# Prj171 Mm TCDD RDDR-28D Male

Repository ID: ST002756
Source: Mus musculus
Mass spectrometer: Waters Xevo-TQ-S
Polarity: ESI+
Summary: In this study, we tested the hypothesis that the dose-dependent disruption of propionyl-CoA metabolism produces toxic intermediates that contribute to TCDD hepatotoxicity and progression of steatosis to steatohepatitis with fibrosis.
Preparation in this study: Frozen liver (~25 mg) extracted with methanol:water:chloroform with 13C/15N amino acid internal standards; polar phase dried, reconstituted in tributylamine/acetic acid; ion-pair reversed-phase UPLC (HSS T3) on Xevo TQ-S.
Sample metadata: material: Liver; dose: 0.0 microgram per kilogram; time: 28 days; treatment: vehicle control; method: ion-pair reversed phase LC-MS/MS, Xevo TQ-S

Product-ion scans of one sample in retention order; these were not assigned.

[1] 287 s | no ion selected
150.100 100
156.100 97
194.000 66
208.000 34

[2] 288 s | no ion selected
150.100 100
156.100 65
194.000 46
208.000 16

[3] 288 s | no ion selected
150.100 100
156.100 88
194.000 40
208.000 6

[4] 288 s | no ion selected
150.100 100
156.100 75
194.000 52
208.000 16

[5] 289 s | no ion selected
150.100 82
156.100 100
194.000 64
208.000 17

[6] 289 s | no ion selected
150.100 100
156.100 75
194.000 49
208.000 6

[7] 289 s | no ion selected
150.100 100
156.100 64
194.000 75
208.000 28

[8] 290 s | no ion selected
150.100 100
156.100 68
194.000 63
208.000 28

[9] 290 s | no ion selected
150.100 100
156.100 57
194.000 36
208.000 13

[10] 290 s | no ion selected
150.100 100
156.100 64
194.000 56
208.000 12

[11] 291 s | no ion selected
150.100 100
156.100 65
194.000 59
208.000 15

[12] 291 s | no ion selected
150.100 100
156.100 67
194.000 62
208.000 9
